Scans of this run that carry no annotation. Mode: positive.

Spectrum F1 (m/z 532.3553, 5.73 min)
[(319.110,4) (375.173,100) (431.236,83) (487.299,30)]

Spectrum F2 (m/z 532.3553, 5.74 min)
[(431.193,23) (487.252,100)]

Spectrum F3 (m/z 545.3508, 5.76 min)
[(123.043,45) (136.111,21) (181.051,29) (197.173,10) (209.236,14) (265.142,15) (297.213,14) (339.015,18) (359.124,32) (360.257,18) (381.459,20) (415.259,9) (455.382,31) (485.342,52) (487.177,12) (488.196,22) (501.432,8) (503.336,17) (512.984,4) (519.135,44) (527.294,100) (528.079,14)]

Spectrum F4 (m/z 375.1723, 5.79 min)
[(263.048,46) (319.110,100) (375.173,59)]

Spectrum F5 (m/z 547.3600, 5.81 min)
[(475.189,10) (487.257,12) (529.205,11) (530.310,15) (538.189,100) (538.886,38)]

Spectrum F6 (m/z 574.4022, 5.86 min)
[(336.022,11) (419.392,16) (420.266,21) (427.298,11) (436.329,15) (451.395,37) (452.301,53) (484.416,12) (487.248,13) (488.392,16) (497.280,31) (513.898,12) (515.064,37) (516.270,17) (520.322,10) (532.848,12) (538.181,13) (539.248,58) (556.400,100) (557.295,93) (565.348,19) (566.287,22)]

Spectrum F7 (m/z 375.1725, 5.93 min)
[(263.048,49) (319.110,100) (375.174,61)]

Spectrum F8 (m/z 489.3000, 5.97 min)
[(376.189,7) (377.194,9) (431.381,4) (432.343,45) (433.264,100) (471.323,20) (472.346,37)]

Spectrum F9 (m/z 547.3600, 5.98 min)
[(223.241,5) (371.054,4) (415.398,8) (431.166,5) (432.357,9) (475.239,6) (487.283,100) (488.272,47) (503.393,5) (512.323,4) (529.303,66) (530.344,47) (538.286,61) (538.954,9)]

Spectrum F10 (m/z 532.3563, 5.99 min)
[(431.241,21) (487.274,100) (515.385,31)]

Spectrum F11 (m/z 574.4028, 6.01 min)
[(327.213,14) (331.214,12) (354.175,13) (479.424,13) (481.024,100) (481.984,36) (487.458,16) (488.408,13) (501.845,22) (511.227,15) (514.529,16) (518.361,15) (521.407,29) (535.244,14) (539.358,46) (545.746,31) (547.784,25) (553.939,14) (556.423,79) (557.435,29) (566.043,30) (568.342,12)]

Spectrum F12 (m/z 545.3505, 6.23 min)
[(345.134,21) (385.131,17) (387.172,15) (399.068,14) (415.270,14) (425.050,20) (457.157,21) (459.241,12) (469.347,13) (475.183,11) (483.383,15) (485.141,69) (486.166,16) (487.278,49) (489.167,15) (491.745,18) (501.372,18) (508.889,24) (510.360,11) (527.316,100) (528.279,70) (536.664,11)]

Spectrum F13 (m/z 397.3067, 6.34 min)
[(95.090,5) (169.113,5) (209.072,14) (239.057,6) (251.186,6) (263.182,5) (267.137,17) (271.087,20) (281.232,7) (285.165,7) (309.183,9) (319.345,6) (321.224,9) (323.181,7) (337.246,36) (339.062,26) (351.240,24) (353.115,15) (361.254,23) (365.236,8) (379.173,100) (380.158,15)]

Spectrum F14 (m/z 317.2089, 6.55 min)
[(191.169,5) (217.244,4) (229.099,4) (233.237,4) (243.269,6) (247.292,5) (255.160,4) (257.115,15) (259.196,11) (261.238,8) (271.229,12) (273.277,6) (275.176,12) (281.249,8) (285.279,12) (289.237,21) (299.219,100) (300.198,12)]

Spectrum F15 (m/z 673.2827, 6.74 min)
[(198.993,6) (331.087,17) (387.150,19) (505.095,22) (561.158,100) (617.220,68) (673.283,14)]

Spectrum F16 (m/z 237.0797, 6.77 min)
[(104.132,13) (109.104,5) (123.094,6) (163.153,6) (177.186,12) (179.107,17) (191.235,12) (201.152,8) (205.261,4) (209.240,7) (219.177,100)]

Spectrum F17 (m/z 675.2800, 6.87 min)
[(333.084,5) (389.147,13) (507.093,10) (562.162,10) (563.156,74) (618.224,10) (619.219,100) (675.283,37)]

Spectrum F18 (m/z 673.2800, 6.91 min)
[(331.087,5) (387.150,13) (505.096,9) (561.158,70) (617.221,100) (673.284,39)]

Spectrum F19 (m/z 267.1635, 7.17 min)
[(95.131,9) (123.116,32) (135.002,7) (165.179,7) (169.090,70) (171.216,9) (179.086,11) (183.092,26) (185.222,11) (193.136,12) (197.101,26) (203.176,18) (207.056,24) (209.081,43) (211.164,49) (221.147,9) (223.211,8) (225.207,26) (231.263,15) (235.070,7) (239.302,7) (249.200,100)]

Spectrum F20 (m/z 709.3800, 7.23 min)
[(459.242,9) (481.021,39) (519.078,9) (521.088,10) (607.495,9) (619.387,17) (624.422,31) (633.268,19) (635.299,18) (649.205,48) (650.405,17) (651.325,33) (653.237,18) (664.709,10) (665.665,19) (666.435,18) (673.212,20) (674.334,9) (677.433,19) (691.413,100) (692.528,52) (700.126,9)]

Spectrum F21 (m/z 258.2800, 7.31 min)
[(90.055,9) (186.137,4) (198.239,5) (202.149,5) (212.130,5) (213.195,9) (223.059,6) (226.161,5) (230.212,7) (240.295,100) (241.115,66)]

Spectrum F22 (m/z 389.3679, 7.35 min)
[(132.122,3) (133.128,68) (162.143,39) (179.170,33) (298.305,3) (325.316,5) (343.327,3) (371.359,3) (372.342,9) (389.369,100)]

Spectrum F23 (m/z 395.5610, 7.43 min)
[(95.086,100)]

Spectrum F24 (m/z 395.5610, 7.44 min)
[(95.105,100) (96.096,9) (378.251,5)]

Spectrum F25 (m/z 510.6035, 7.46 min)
[(133.084,6) (134.091,4) (162.111,9) (163.117,50) (164.124,32) (191.090,41) (192.096,100) (193.102,36) (210.129,75)]

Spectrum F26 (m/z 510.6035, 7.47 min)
[(162.123,4) (163.118,13) (191.128,18) (192.123,38) (193.091,13) (209.268,7) (210.131,100) (211.131,7) (490.756,5) (492.602,65) (493.441,5)]

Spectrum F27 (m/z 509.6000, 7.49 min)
[(133.084,8) (162.111,30) (163.117,57) (164.124,20) (190.084,9) (191.090,78) (192.096,100) (193.102,22) (209.123,45) (210.129,48)]

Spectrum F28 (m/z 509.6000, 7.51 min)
[(162.089,11) (163.088,12) (190.038,6) (191.070,32) (192.055,38) (193.042,12) (209.091,68) (210.096,73) (463.562,55) (490.563,38) (491.542,100)]

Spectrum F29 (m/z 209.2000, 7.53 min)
[(113.138,4) (121.142,5) (123.133,4) (135.167,5) (139.080,17) (149.085,38) (151.188,9) (152.176,12) (153.163,9) (166.199,6) (167.044,31) (173.173,7) (190.035,4) (191.128,100) (192.188,15) (209.197,39)]

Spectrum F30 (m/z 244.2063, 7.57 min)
[(167.184,14) (169.181,7) (185.110,6) (188.103,4) (199.226,6) (209.071,6) (226.157,100) (227.171,30)]

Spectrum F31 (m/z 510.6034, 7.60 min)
[(133.084,5) (134.091,5) (162.111,9) (163.117,49) (164.123,32) (191.090,41) (192.096,100) (193.102,36) (210.129,75)]

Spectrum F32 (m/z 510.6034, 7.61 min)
[(163.121,12) (191.106,16) (192.087,36) (193.068,13) (209.171,6) (210.117,100) (211.065,6) (491.581,39) (492.579,61)]

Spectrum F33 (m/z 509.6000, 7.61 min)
[(133.084,8) (162.111,30) (163.117,58) (164.124,21) (190.084,9) (191.090,84) (192.096,100) (193.102,22) (209.123,46) (210.129,51)]

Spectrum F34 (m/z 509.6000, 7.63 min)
[(162.118,11) (163.088,11) (190.088,5) (191.088,34) (192.103,42) (193.112,12) (209.101,72) (210.115,79) (491.596,100)]

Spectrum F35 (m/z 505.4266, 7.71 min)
[(206.126,5) (445.234,6) (446.656,5) (447.361,100) (459.563,5) (487.422,22) (488.308,10)]

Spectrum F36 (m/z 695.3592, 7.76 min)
[(607.268,4) (635.436,5) (637.316,54) (638.439,4) (639.340,4) (649.173,4) (650.384,4) (657.021,21) (659.101,7) (659.912,5) (677.562,7) (686.682,100) (687.586,28)]

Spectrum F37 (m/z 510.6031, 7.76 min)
[(133.084,6) (134.091,5) (162.111,9) (163.117,50) (164.123,32) (191.090,41) (192.096,100) (193.102,37) (210.129,74)]

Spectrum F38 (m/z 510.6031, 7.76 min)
[(162.167,4) (163.150,13) (191.117,18) (192.128,37) (193.107,14) (210.119,100) (211.071,7) (464.566,35) (490.657,6) (492.575,60)]

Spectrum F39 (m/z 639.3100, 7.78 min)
[(393.087,5) (394.091,8) (395.093,7) (526.185,16) (527.187,30) (582.248,24) (583.250,100) (639.314,15)]

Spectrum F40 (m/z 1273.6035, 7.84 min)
[(393.086,8) (525.182,24) (581.244,100) (637.308,26)]

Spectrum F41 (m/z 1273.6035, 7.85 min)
[(525.176,11) (581.255,38) (637.303,100)]

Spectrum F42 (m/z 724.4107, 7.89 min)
[(267.313,9) (369.175,12) (507.663,25) (530.504,8) (558.373,12) (571.128,8) (593.293,9) (637.495,25) (638.478,100) (668.308,11) (671.669,8) (675.443,10) (678.618,23) (680.943,8) (685.781,17) (687.840,18) (690.599,28) (692.622,13) (706.562,52) (707.584,37) (715.577,14) (716.310,23)]

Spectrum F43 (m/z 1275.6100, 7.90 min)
[(525.179,11) (526.264,12) (527.234,4) (581.278,26) (582.273,31) (583.269,18) (637.376,57) (638.375,100) (639.335,64)]

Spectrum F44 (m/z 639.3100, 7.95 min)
[(337.025,6) (338.028,6) (339.030,4) (393.088,6) (394.091,12) (395.093,11) (471.125,5) (526.185,19) (527.188,39) (582.248,23) (583.251,100) (639.314,10)]

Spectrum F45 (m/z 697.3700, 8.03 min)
[(626.060,27) (637.269,100) (638.291,10) (659.299,8) (660.299,4) (679.318,10) (688.845,10)]

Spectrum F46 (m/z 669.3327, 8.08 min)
[(181.027,17) (245.095,7) (283.110,12) (313.121,30) (369.184,100) (557.208,55) (613.271,97) (669.334,44)]

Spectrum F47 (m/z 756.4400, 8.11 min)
[(133.086,12) (369.183,15) (525.155,5) (557.203,6) (613.271,45) (669.334,100) (756.437,15)]

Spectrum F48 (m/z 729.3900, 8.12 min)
[(669.434,18) (670.409,100) (671.365,21)]

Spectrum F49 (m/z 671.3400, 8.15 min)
[(181.026,28) (182.030,7) (189.032,5) (227.047,4) (245.094,9) (246.098,6) (283.110,12) (284.114,9) (313.121,27) (314.124,26) (315.127,9) (369.184,70) (370.187,100) (371.189,42) (502.149,5) (557.208,15) (558.211,54) (559.214,45) (613.269,11) (614.274,92) (615.276,95) (671.339,54)]

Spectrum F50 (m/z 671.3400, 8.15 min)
[(369.217,4) (370.204,6) (558.227,6) (613.721,22) (614.393,100) (615.208,60) (671.340,5)]

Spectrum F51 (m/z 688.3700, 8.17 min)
[(645.480,4) (670.385,10) (671.352,100)]

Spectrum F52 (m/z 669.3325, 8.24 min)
[(181.027,21) (245.095,8) (283.110,13) (313.121,32) (369.184,100) (501.146,5) (557.207,54) (613.271,82) (669.334,32)]

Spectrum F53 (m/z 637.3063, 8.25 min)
[(337.025,6) (393.087,16) (469.119,5) (525.181,40) (581.244,100) (637.307,14)]

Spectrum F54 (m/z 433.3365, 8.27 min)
[(133.108,5) (162.111,19) (163.095,4) (163.117,64) (164.101,4) (191.112,8) (204.100,6) (205.106,100) (206.112,95) (223.139,61) (372.310,6) (373.316,24)]

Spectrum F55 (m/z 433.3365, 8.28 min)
[(205.095,14) (206.087,11) (223.124,100) (372.321,5) (373.307,16) (400.295,22) (401.272,64) (414.311,9) (415.322,18)]

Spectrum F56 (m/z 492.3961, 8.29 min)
[(96.933,27) (139.040,25) (143.878,29) (154.190,26) (163.015,26) (178.136,33) (376.784,31) (402.855,32) (433.276,100) (486.275,27)]

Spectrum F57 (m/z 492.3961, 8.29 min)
[(109.129,9) (340.384,10) (375.726,9) (391.468,12) (407.182,11) (410.931,13) (432.273,15) (433.466,50) (434.360,76) (439.099,10) (445.535,13) (447.310,61) (456.697,21) (457.346,38) (460.192,18) (464.660,16) (473.571,59) (474.410,100) (475.326,69) (476.269,26) (483.131,30) (483.970,18)]

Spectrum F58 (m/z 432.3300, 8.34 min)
[(133.076,4) (166.074,11) (204.088,9) (205.112,17) (222.107,100) (372.310,15) (399.312,12) (400.293,69) (413.349,6) (414.351,28) (415.195,8)]

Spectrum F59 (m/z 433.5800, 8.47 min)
[(120.081,5) (133.109,100) (163.117,8) (166.087,7) (205.106,16) (206.112,14) (223.139,16) (373.316,5)]

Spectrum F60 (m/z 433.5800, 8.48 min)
[(133.066,35) (166.048,6) (223.094,20) (400.313,4) (401.309,12) (415.485,100) (416.112,5)]

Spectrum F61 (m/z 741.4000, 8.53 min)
[(170.056,6) (219.175,25) (220.178,14) (303.168,6) (309.279,6) (369.183,9) (521.334,12) (522.338,27) (523.340,4) (627.287,28) (683.349,100)]

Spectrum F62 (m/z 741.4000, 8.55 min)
[(219.083,4) (521.355,8) (522.329,13) (683.339,100) (723.477,6)]

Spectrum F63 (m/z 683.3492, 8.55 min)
[(181.027,21) (259.110,8) (283.110,11) (313.121,29) (369.184,100) (543.192,36) (571.223,34) (599.255,32) (627.286,68) (655.318,8) (683.349,34)]

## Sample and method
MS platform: LTQ Velos ETD
Run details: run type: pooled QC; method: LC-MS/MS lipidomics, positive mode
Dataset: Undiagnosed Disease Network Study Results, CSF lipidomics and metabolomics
